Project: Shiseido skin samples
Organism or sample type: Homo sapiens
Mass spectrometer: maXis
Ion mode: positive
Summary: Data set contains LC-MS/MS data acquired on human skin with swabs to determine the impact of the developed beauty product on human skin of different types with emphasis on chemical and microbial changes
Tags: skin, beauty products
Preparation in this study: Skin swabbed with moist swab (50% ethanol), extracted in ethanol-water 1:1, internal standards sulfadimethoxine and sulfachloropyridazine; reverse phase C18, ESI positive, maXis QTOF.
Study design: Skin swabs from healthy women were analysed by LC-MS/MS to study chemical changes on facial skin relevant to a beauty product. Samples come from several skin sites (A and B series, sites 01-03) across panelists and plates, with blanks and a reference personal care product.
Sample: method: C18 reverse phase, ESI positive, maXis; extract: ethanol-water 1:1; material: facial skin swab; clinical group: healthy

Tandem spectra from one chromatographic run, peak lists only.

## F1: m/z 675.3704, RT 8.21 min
MZ=175.133|INT=4.28, MZ=224.161|INT=5.11, MZ=369.190|INT=3.97, MZ=383.126|INT=4.36, MZ=400.837|INT=4.28, MZ=491.903|INT=4.14, MZ=555.417|INT=8.15, MZ=595.483|INT=4.50, MZ=673.428|INT=4.10, MZ=675.371|INT=100.00

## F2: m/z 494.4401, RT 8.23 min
MZ=125.096|INT=16.70, MZ=147.103|INT=20.08, MZ=226.217|INT=19.29, MZ=227.242|INT=15.71, MZ=239.154|INT=14.90, MZ=255.272|INT=29.61, MZ=313.320|INT=17.90, MZ=425.158|INT=14.71, MZ=477.415|INT=100.00, MZ=478.414|INT=49.10

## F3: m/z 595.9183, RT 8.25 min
MZ=175.098|INT=44.29, MZ=177.110|INT=59.23, MZ=177.150|INT=52.64, MZ=221.128|INT=40.80, MZ=285.816|INT=42.55, MZ=317.697|INT=48.68, MZ=377.216|INT=57.03, MZ=455.393|INT=41.67, MZ=551.306|INT=39.92, MZ=595.911|INT=100.00

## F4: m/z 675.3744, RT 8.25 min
MZ=117.091|INT=9.96, MZ=245.838|INT=4.69, MZ=283.182|INT=8.58, MZ=336.258|INT=4.42, MZ=369.163|INT=5.33, MZ=515.770|INT=5.17, MZ=555.417|INT=18.23, MZ=673.348|INT=4.85, MZ=673.503|INT=6.34, MZ=675.372|INT=100.00

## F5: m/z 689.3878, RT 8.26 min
MZ=145.096|INT=5.60, MZ=231.099|INT=5.29, MZ=469.245|INT=6.16, MZ=512.346|INT=6.22, MZ=569.444|INT=11.25, MZ=585.429|INT=5.47, MZ=612.506|INT=6.47, MZ=686.434|INT=5.78, MZ=687.460|INT=10.32, MZ=689.386|INT=100.00

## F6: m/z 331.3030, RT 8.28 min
MZ=113.132|INT=14.07, MZ=117.073|INT=13.40, MZ=131.091|INT=34.18, MZ=149.098|INT=12.40, MZ=225.010|INT=17.76, MZ=242.143|INT=9.05, MZ=284.864|INT=10.39, MZ=313.298|INT=38.53, MZ=329.195|INT=10.89, MZ=331.306|INT=100.00

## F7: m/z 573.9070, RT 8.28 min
MZ=89.061|INT=100.00, MZ=133.084|INT=42.92, MZ=223.093|INT=30.54, MZ=254.147|INT=49.56, MZ=402.787|INT=40.26, MZ=421.250|INT=30.98, MZ=549.060|INT=37.62, MZ=565.396|INT=76.12, MZ=571.431|INT=91.60, MZ=573.901|INT=82.76

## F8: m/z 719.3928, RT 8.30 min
MZ=99.083|INT=6.67, MZ=163.148|INT=4.31, MZ=197.113|INT=4.67, MZ=331.220|INT=5.44, MZ=381.182|INT=4.82, MZ=560.333|INT=4.62, MZ=599.447|INT=9.49, MZ=600.486|INT=5.34, MZ=717.514|INT=8.98, MZ=719.401|INT=100.00

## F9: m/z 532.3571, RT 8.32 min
MZ=133.087|INT=11.32, MZ=220.016|INT=6.52, MZ=433.409|INT=5.37, MZ=455.326|INT=6.32, MZ=455.371|INT=39.38, MZ=481.265|INT=6.95, MZ=521.377|INT=8.37, MZ=529.881|INT=6.26, MZ=530.391|INT=6.58, MZ=532.361|INT=100.00

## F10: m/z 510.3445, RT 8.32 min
MZ=99.119|INT=8.42, MZ=133.085|INT=13.42, MZ=134.088|INT=13.68, MZ=177.107|INT=14.42, MZ=197.112|INT=7.01, MZ=227.238|INT=7.14, MZ=341.342|INT=7.01, MZ=373.716|INT=8.22, MZ=375.196|INT=9.64, MZ=510.343|INT=100.00

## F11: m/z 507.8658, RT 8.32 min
MZ=89.059|INT=78.42, MZ=97.097|INT=57.81, MZ=98.107|INT=55.03, MZ=177.108|INT=82.57, MZ=221.142|INT=100.00, MZ=341.341|INT=64.21, MZ=377.209|INT=58.25, MZ=380.788|INT=56.45, MZ=481.259|INT=67.87, MZ=499.851|INT=55.96

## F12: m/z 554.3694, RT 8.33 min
MZ=168.107|INT=59.14, MZ=235.134|INT=53.73, MZ=329.246|INT=55.76, MZ=350.879|INT=57.79, MZ=407.241|INT=69.35, MZ=413.284|INT=74.13, MZ=492.978|INT=54.40, MZ=537.002|INT=100.00, MZ=537.490|INT=79.55, MZ=552.505|INT=58.47

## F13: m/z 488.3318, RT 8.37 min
MZ=89.060|INT=42.07, MZ=101.066|INT=100.00, MZ=102.076|INT=39.06, MZ=133.089|INT=37.33, MZ=249.071|INT=37.77, MZ=305.140|INT=30.05, MZ=332.165|INT=27.91, MZ=352.205|INT=50.63, MZ=481.267|INT=29.61, MZ=488.331|INT=94.87

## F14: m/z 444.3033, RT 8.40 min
MZ=125.130|INT=19.60, MZ=184.891|INT=58.25, MZ=215.179|INT=16.81, MZ=268.834|INT=16.81, MZ=271.155|INT=12.89, MZ=290.096|INT=20.73, MZ=311.011|INT=24.08, MZ=401.350|INT=17.09, MZ=444.310|INT=100.00

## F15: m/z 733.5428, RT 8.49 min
MZ=175.135|INT=27.25, MZ=176.135|INT=17.91, MZ=191.863|INT=20.15, MZ=255.215|INT=28.54, MZ=349.267|INT=18.85, MZ=360.847|INT=19.03, MZ=389.863|INT=19.21, MZ=425.340|INT=19.03, MZ=656.515|INT=17.16, MZ=733.552|INT=100.00

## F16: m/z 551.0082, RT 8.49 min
MZ=141.093|INT=16.25, MZ=216.927|INT=16.60, MZ=243.113|INT=16.78, MZ=384.739|INT=24.28, MZ=413.942|INT=19.82, MZ=433.112|INT=18.03, MZ=469.390|INT=100.00, MZ=470.406|INT=16.97, MZ=509.979|INT=16.08, MZ=549.289|INT=19.10

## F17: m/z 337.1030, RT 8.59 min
MZ=242.238|INT=3.81, MZ=263.149|INT=7.90, MZ=337.107|INT=100.00

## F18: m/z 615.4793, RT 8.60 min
MZ=81.029|INT=1.69, MZ=120.007|INT=1.47, MZ=319.230|INT=1.57, MZ=387.233|INT=1.75, MZ=421.945|INT=1.33, MZ=539.437|INT=1.32, MZ=542.620|INT=1.65, MZ=545.886|INT=1.91, MZ=573.323|INT=1.38, MZ=615.480|INT=100.00

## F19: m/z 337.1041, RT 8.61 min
MZ=212.197|INT=14.03, MZ=242.843|INT=15.15, MZ=303.307|INT=9.58, MZ=309.161|INT=4.01, MZ=319.220|INT=9.80, MZ=337.105|INT=100.00

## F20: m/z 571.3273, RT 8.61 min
MZ=280.868|INT=5.50, MZ=327.295|INT=5.06, MZ=355.079|INT=6.51, MZ=451.373|INT=25.02, MZ=451.410|INT=10.36, MZ=452.374|INT=17.32, MZ=453.389|INT=5.37, MZ=534.712|INT=5.18, MZ=539.996|INT=6.95, MZ=571.325|INT=100.00

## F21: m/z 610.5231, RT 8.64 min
MZ=119.088|INT=11.55, MZ=133.086|INT=15.81, MZ=173.120|INT=16.11, MZ=185.045|INT=11.55, MZ=272.068|INT=12.61, MZ=329.303|INT=12.46, MZ=343.319|INT=17.48, MZ=458.329|INT=15.65, MZ=593.491|INT=25.22, MZ=610.525|INT=100.00

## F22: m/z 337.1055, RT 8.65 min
MZ=165.091|INT=11.36, MZ=180.912|INT=17.04, MZ=207.023|INT=17.96, MZ=222.865|INT=17.96, MZ=236.826|INT=13.64, MZ=335.218|INT=23.86, MZ=337.103|INT=100.00

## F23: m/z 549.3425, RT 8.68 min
MZ=123.114|INT=12.85, MZ=130.064|INT=12.62, MZ=202.864|INT=10.17, MZ=309.316|INT=10.84, MZ=313.304|INT=10.28, MZ=469.384|INT=100.00, MZ=470.390|INT=44.80, MZ=471.388|INT=10.95, MZ=537.004|INT=28.27, MZ=540.028|INT=15.20

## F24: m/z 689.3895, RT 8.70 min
MZ=109.102|INT=5.67, MZ=239.085|INT=7.48, MZ=389.247|INT=6.96, MZ=393.335|INT=6.49, MZ=398.977|INT=6.49, MZ=420.000|INT=5.73, MZ=522.647|INT=6.14, MZ=569.452|INT=7.78, MZ=686.799|INT=5.85, MZ=689.389|INT=100.00

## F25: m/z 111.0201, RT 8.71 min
MZ=98.962|INT=100.00

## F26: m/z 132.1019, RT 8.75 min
MZ=86.096|INT=80.13, MZ=88.036|INT=13.18, MZ=115.961|INT=5.02, MZ=132.100|INT=100.00

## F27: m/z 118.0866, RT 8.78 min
MZ=118.087|INT=100.00

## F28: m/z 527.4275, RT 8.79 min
MZ=158.962|INT=5.02, MZ=190.907|INT=22.68, MZ=208.911|INT=3.78, MZ=297.344|INT=4.77, MZ=310.233|INT=5.33, MZ=311.252|INT=4.96, MZ=509.712|INT=5.08, MZ=525.375|INT=7.37, MZ=525.406|INT=6.45, MZ=527.424|INT=100.00

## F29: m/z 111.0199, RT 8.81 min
MZ=88.002|INT=100.00, MZ=100.956|INT=62.11

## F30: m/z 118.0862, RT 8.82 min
MZ=118.086|INT=100.00

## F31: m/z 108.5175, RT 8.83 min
MZ=107.963|INT=42.68, MZ=108.056|INT=100.00, MZ=108.072|INT=36.94

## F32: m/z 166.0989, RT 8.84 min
MZ=124.087|INT=100.00, MZ=127.047|INT=48.40, MZ=148.083|INT=60.18, MZ=149.071|INT=31.21

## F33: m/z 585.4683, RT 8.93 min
MZ=190.904|INT=2.52, MZ=248.860|INT=1.71, MZ=282.280|INT=3.70, MZ=283.284|INT=3.46, MZ=299.301|INT=3.00, MZ=313.308|INT=2.80, MZ=370.791|INT=3.60, MZ=424.255|INT=2.52, MZ=583.436|INT=1.68, MZ=585.469|INT=100.00

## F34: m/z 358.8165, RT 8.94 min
MZ=161.006|INT=64.98, MZ=188.907|INT=61.86, MZ=190.896|INT=100.00, MZ=190.929|INT=58.78, MZ=216.998|INT=86.61, MZ=246.112|INT=68.06, MZ=310.843|INT=97.97, MZ=319.044|INT=94.84, MZ=357.160|INT=84.58, MZ=357.287|INT=95.88

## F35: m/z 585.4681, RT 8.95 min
MZ=99.107|INT=2.43, MZ=115.079|INT=2.74, MZ=188.900|INT=2.57, MZ=227.240|INT=2.60, MZ=242.129|INT=2.29, MZ=242.877|INT=2.29, MZ=406.823|INT=2.46, MZ=503.337|INT=2.83, MZ=583.467|INT=7.12, MZ=585.469|INT=100.00

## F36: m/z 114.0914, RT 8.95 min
MZ=96.083|INT=21.07, MZ=114.092|INT=100.00

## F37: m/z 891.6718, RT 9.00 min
MZ=188.912|INT=2.48, MZ=195.139|INT=2.89, MZ=366.295|INT=2.48, MZ=525.828|INT=3.51, MZ=638.684|INT=3.41, MZ=737.516|INT=3.23, MZ=815.730|INT=2.45, MZ=832.591|INT=3.07, MZ=889.655|INT=3.04, MZ=891.676|INT=100.00

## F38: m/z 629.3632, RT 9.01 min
MZ=93.071|INT=7.58, MZ=177.095|INT=6.89, MZ=451.374|INT=16.54, MZ=452.383|INT=7.43, MZ=509.345|INT=6.59, MZ=509.421|INT=28.49, MZ=552.482|INT=10.34, MZ=557.418|INT=6.05, MZ=627.429|INT=6.12, MZ=629.364|INT=100.00

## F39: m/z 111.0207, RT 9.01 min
MZ=110.072|INT=100.00, MZ=111.060|INT=19.10, MZ=111.099|INT=16.70

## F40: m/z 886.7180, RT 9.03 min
MZ=149.128|INT=21.45, MZ=289.167|INT=22.06, MZ=347.287|INT=21.03, MZ=348.786|INT=24.33, MZ=531.360|INT=20.00, MZ=821.746|INT=22.06, MZ=884.123|INT=23.30, MZ=884.619|INT=20.41, MZ=884.932|INT=21.03, MZ=886.716|INT=100.00

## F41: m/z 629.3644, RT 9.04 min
MZ=90.976|INT=4.78, MZ=117.090|INT=5.60, MZ=372.104|INT=5.60, MZ=395.305|INT=5.39, MZ=451.373|INT=6.69, MZ=461.697|INT=5.05, MZ=509.423|INT=17.41, MZ=627.062|INT=6.69, MZ=627.369|INT=6.76, MZ=629.367|INT=100.00

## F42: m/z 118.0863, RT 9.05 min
MZ=117.792|INT=16.02, MZ=118.086|INT=100.00, MZ=118.114|INT=33.01, MZ=118.150|INT=4.43

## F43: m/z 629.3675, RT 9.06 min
MZ=141.134|INT=9.13, MZ=290.994|INT=10.72, MZ=322.963|INT=9.32, MZ=356.143|INT=9.23, MZ=363.257|INT=9.69, MZ=451.372|INT=8.39, MZ=463.276|INT=8.76, MZ=509.416|INT=27.22, MZ=585.046|INT=8.11, MZ=629.366|INT=100.00

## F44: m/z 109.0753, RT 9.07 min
MZ=99.510|INT=16.80, MZ=109.079|INT=100.00

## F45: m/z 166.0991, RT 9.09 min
MZ=107.060|INT=7.95, MZ=108.905|INT=8.11, MZ=110.079|INT=14.22, MZ=124.085|INT=14.06, MZ=136.963|INT=12.70, MZ=147.056|INT=7.95, MZ=154.049|INT=11.47, MZ=166.101|INT=100.00

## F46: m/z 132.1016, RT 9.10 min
MZ=86.097|INT=51.51, MZ=100.013|INT=26.51, MZ=118.043|INT=17.42, MZ=132.105|INT=100.00

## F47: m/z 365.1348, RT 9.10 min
MZ=235.151|INT=21.15, MZ=240.920|INT=14.86, MZ=319.290|INT=17.38, MZ=363.293|INT=11.33, MZ=365.133|INT=100.00

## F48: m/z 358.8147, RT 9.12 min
MZ=163.075|INT=100.00, MZ=188.910|INT=15.61, MZ=190.899|INT=19.14, MZ=191.914|INT=36.77, MZ=192.903|INT=24.94, MZ=210.908|INT=18.14, MZ=324.240|INT=16.63, MZ=327.244|INT=30.22, MZ=336.848|INT=22.41, MZ=337.820|INT=31.23

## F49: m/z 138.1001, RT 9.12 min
MZ=137.070|INT=24.19, MZ=137.110|INT=35.47, MZ=137.976|INT=7.14, MZ=138.105|INT=100.00

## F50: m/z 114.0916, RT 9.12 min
MZ=113.036|INT=11.88, MZ=114.090|INT=100.00, MZ=114.229|INT=4.79, MZ=114.454|INT=4.02

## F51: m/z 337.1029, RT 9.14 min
MZ=111.110|INT=8.56, MZ=119.086|INT=8.92, MZ=128.081|INT=9.28, MZ=221.110|INT=2.50, MZ=291.302|INT=7.14, MZ=320.199|INT=8.68, MZ=335.183|INT=8.33, MZ=337.106|INT=100.00

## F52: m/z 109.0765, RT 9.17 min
MZ=90.505|INT=19.87, MZ=99.509|INT=9.84, MZ=109.074|INT=100.00

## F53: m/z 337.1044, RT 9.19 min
MZ=131.049|INT=10.22, MZ=208.913|INT=14.10, MZ=240.996|INT=6.76, MZ=319.280|INT=10.50, MZ=335.240|INT=14.39, MZ=337.105|INT=100.00

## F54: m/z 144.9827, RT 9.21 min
MZ=121.967|INT=100.00, MZ=144.982|INT=78.08

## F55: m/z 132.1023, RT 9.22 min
MZ=86.093|INT=88.09, MZ=91.013|INT=100.00, MZ=111.022|INT=100.00, MZ=113.154|INT=44.95, MZ=116.976|INT=99.07, MZ=132.099|INT=63.28

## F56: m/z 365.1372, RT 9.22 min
MZ=203.039|INT=11.03, MZ=212.804|INT=17.98, MZ=299.062|INT=16.06, MZ=307.071|INT=14.62, MZ=307.168|INT=16.78, MZ=322.966|INT=23.27, MZ=349.782|INT=4.56, MZ=365.135|INT=100.00

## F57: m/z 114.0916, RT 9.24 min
MZ=114.068|INT=12.81, MZ=114.093|INT=100.00, MZ=114.151|INT=14.62, MZ=114.425|INT=5.18

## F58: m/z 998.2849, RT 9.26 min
MZ=281.056|INT=20.06, MZ=299.060|INT=38.31, MZ=355.071|INT=45.39, MZ=359.025|INT=42.14, MZ=371.102|INT=100.00, MZ=372.107|INT=21.28, MZ=429.095|INT=34.25, MZ=445.120|INT=27.25, MZ=995.727|INT=21.78, MZ=996.365|INT=26.86

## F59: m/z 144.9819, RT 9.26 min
MZ=103.955|INT=26.34, MZ=121.966|INT=84.38, MZ=133.965|INT=3.79, MZ=144.984|INT=100.00

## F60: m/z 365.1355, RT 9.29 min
MZ=84.051|INT=3.18, MZ=180.872|INT=32.37, MZ=184.888|INT=23.69, MZ=197.098|INT=17.92, MZ=213.061|INT=17.63, MZ=250.918|INT=16.48, MZ=307.902|INT=13.29, MZ=340.080|INT=23.99, MZ=365.136|INT=100.00

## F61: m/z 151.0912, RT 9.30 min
MZ=109.078|INT=61.82, MZ=110.071|INT=100.00, MZ=135.065|INT=29.16

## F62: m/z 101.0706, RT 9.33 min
MZ=100.108|INT=16.26, MZ=101.072|INT=100.00, MZ=101.108|INT=11.94

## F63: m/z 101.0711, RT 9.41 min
MZ=83.060|INT=5.26, MZ=101.071|INT=100.00

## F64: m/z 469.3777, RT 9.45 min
MZ=254.975|INT=9.97, MZ=281.098|INT=7.71, MZ=286.954|INT=5.55, MZ=287.169|INT=15.99, MZ=333.875|INT=6.30, MZ=334.828|INT=8.09, MZ=382.984|INT=6.68, MZ=429.003|INT=6.96, MZ=435.779|INT=7.90, MZ=469.375|INT=100.00

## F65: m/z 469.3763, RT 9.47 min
MZ=173.153|INT=1.73, MZ=287.179|INT=11.39, MZ=313.960|INT=3.38, MZ=323.112|INT=5.94, MZ=337.106|INT=6.35, MZ=399.817|INT=4.87, MZ=454.236|INT=1.98, MZ=467.310|INT=7.43, MZ=467.784|INT=3.55, MZ=469.380|INT=100.00

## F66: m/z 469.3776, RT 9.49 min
MZ=104.983|INT=9.70, MZ=162.908|INT=4.11, MZ=164.080|INT=5.59, MZ=184.890|INT=15.47, MZ=190.906|INT=9.87, MZ=271.022|INT=10.03, MZ=328.972|INT=10.20, MZ=469.375|INT=100.00

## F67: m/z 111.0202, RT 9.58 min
MZ=100.982|INT=100.00

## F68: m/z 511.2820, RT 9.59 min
MZ=142.938|INT=100.00, MZ=144.931|INT=21.91, MZ=160.958|INT=39.16, MZ=178.958|INT=17.94, MZ=184.981|INT=15.61, MZ=282.839|INT=27.05, MZ=444.997|INT=17.02, MZ=469.367|INT=29.61, MZ=490.795|INT=15.38, MZ=509.546|INT=14.45

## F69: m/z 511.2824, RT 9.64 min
MZ=101.057|INT=7.31, MZ=142.940|INT=100.00, MZ=144.938|INT=17.30, MZ=160.950|INT=20.14, MZ=215.041|INT=8.69, MZ=284.917|INT=8.09, MZ=310.315|INT=8.44, MZ=372.954|INT=8.44, MZ=465.787|INT=11.10, MZ=511.289|INT=21.25

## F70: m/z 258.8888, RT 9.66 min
MZ=90.978|INT=100.00, MZ=134.059|INT=22.42, MZ=148.060|INT=16.02, MZ=189.130|INT=13.50, MZ=241.101|INT=13.73, MZ=257.140|INT=21.74

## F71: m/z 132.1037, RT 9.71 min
MZ=86.098|INT=52.71, MZ=90.507|INT=30.23, MZ=97.065|INT=33.33, MZ=99.511|INT=90.30, MZ=99.734|INT=5.81, MZ=100.510|INT=65.88, MZ=108.520|INT=100.00

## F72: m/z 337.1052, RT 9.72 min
MZ=185.883|INT=11.91, MZ=244.856|INT=13.53, MZ=337.106|INT=100.00

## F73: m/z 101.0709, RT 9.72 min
MZ=101.071|INT=100.00, MZ=101.136|INT=27.51, MZ=101.152|INT=11.15, MZ=101.208|INT=8.71

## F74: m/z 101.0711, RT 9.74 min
MZ=100.125|INT=10.54, MZ=101.072|INT=100.00, MZ=101.094|INT=24.24

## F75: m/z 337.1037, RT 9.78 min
MZ=151.095|INT=24.22, MZ=152.101|INT=10.79, MZ=158.963|INT=26.86, MZ=335.183|INT=14.87, MZ=337.102|INT=100.00

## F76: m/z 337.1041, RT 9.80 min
MZ=135.969|INT=13.37, MZ=150.931|INT=9.69, MZ=182.893|INT=17.25, MZ=221.130|INT=21.51, MZ=267.128|INT=15.89, MZ=319.292|INT=10.27, MZ=335.184|INT=10.66, MZ=337.106|INT=100.00

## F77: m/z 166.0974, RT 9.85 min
MZ=80.952|INT=54.81, MZ=124.092|INT=100.00

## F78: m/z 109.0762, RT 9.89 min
MZ=98.509|INT=1.96, MZ=109.075|INT=100.00

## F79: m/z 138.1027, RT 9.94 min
MZ=137.082|INT=12.04, MZ=137.107|INT=76.86, MZ=138.062|INT=10.25, MZ=138.103|INT=100.00

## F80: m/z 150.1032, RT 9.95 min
MZ=109.080|INT=10.94, MZ=133.075|INT=10.14, MZ=134.072|INT=9.05, MZ=135.102|INT=10.00, MZ=150.105|INT=100.00

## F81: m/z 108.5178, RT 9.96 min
MZ=78.000|INT=34.36, MZ=81.936|INT=13.06, MZ=86.942|INT=32.65, MZ=87.005|INT=53.61, MZ=87.078|INT=17.87, MZ=89.965|INT=37.12, MZ=97.009|INT=11.68, MZ=98.012|INT=100.00, MZ=100.960|INT=23.72, MZ=102.011|INT=8.59

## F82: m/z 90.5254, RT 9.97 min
MZ=79.019|INT=53.42, MZ=79.044|INT=10.91, MZ=88.024|INT=100.00, MZ=89.021|INT=11.58

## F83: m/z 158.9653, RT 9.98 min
MZ=90.944|INT=29.36, MZ=108.961|INT=32.76, MZ=113.963|INT=100.00, MZ=117.957|INT=90.08, MZ=130.984|INT=35.83, MZ=131.971|INT=29.00, MZ=140.961|INT=74.73, MZ=141.962|INT=68.26, MZ=149.985|INT=58.00, MZ=153.972|INT=31.39

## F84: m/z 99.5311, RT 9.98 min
MZ=77.998|INT=5.99, MZ=79.017|INT=42.04, MZ=87.005|INT=14.67, MZ=88.023|INT=100.00, MZ=88.064|INT=3.10, MZ=90.018|INT=3.42, MZ=96.007|INT=9.59, MZ=96.030|INT=3.42, MZ=97.028|INT=74.90

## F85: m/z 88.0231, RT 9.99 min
MZ=87.054|INT=100.00

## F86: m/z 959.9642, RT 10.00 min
MZ=184.115|INT=5.69, MZ=185.066|INT=5.30, MZ=569.067|INT=4.65, MZ=810.593|INT=5.04, MZ=813.614|INT=5.63, MZ=878.863|INT=5.56, MZ=950.507|INT=4.78, MZ=957.339|INT=4.32, MZ=957.981|INT=4.78, MZ=959.964|INT=100.00

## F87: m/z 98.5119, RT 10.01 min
MZ=77.000|INT=3.27, MZ=77.999|INT=7.60, MZ=79.018|INT=12.30, MZ=79.028|INT=6.65, MZ=82.995|INT=5.94, MZ=86.006|INT=4.10, MZ=87.004|INT=100.00, MZ=88.022|INT=59.86, MZ=95.013|INT=4.07, MZ=96.009|INT=34.52

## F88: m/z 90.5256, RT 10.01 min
MZ=78.990|INT=6.45, MZ=79.017|INT=39.28, MZ=79.076|INT=5.96, MZ=88.024|INT=100.00, MZ=89.020|INT=12.77
